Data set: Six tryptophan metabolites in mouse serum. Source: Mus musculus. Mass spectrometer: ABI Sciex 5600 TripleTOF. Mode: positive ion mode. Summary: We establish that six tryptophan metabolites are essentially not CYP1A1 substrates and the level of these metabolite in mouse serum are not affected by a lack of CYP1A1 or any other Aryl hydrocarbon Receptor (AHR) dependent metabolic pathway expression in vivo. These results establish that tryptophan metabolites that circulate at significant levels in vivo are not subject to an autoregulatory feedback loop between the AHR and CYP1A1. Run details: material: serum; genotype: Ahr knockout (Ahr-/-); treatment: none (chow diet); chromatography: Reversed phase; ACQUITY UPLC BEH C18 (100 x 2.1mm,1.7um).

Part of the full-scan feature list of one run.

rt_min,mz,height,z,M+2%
19.38,136.1122,4.4e1,-,-
19.43,134.0811,9.0e1,-,-
19.43,128.1057,4.9e1,-,-
19.47,331.8849,3.0e2,-,-
19.47,290.8597,2.4e2,-,-
19.47,427.7397,1.4e2,-,-
19.47,244.8851,7.8e1,-,-
19.47,282.9117,7.7e1,-,-
19.47,158.0959,7.3e1,-,-
19.47,171.0989,6.6e1,-,-
19.47,162.9095,5.9e1,-,-
19.51,212.8814,6.3e2,-,-
19.51,253.9079,4.3e2,1,-
19.51,360.8087,3.1e2,-,-
19.51,313.8122,2.3e2,-,-
19.51,312.8094,2.2e2,-,-
19.51,214.8913,2.0e2,-,-
19.51,354.8359,1.8e2,-,-
19.51,245.8551,1.8e2,-,-
19.51,225.9107,1.5e2,-,-
19.51,239.0898,1.3e2,-,-
19.51,245.0813,1.1e2,-,-
19.51,161.0952,8.3e1,-,-
19.51,119.0862,8.3e1,-,-
19.51,144.9832,7.6e1,-,-
19.56,370.8366,6.2e2,1,-
19.56,213.8876,5.1e2,-,-
19.56,239.8884,2.8e2,-,-
19.56,329.8112,2.1e2,-,-
19.56,285.8228,1.9e2,-,-
19.56,265.8605,1.8e2,-,-
19.56,341.0930,1.3e2,-,-
19.56,70.9907,6.2e1,-,-
19.60,330.8133,1.6e2,-,-
19.64,479.7112,2.3e2,-,-
19.64,495.8158,1.5e2,-,-
19.64,403.8087,1.2e2,-,-
19.68,149.9554,3.1e2,-,-
19.68,155.0025,1.7e2,-,-
19.73,358.8119,3.2e2,-,-
19.73,357.2868,2.8e2,-,-
19.73,284.8327,2.0e2,-,-
19.73,342.7859,1.3e2,-,-
19.73,162.6284,8.6e1,-,-
19.77,188.9371,7.8e1,-,-
19.81,492.7415,1.4e2,-,-
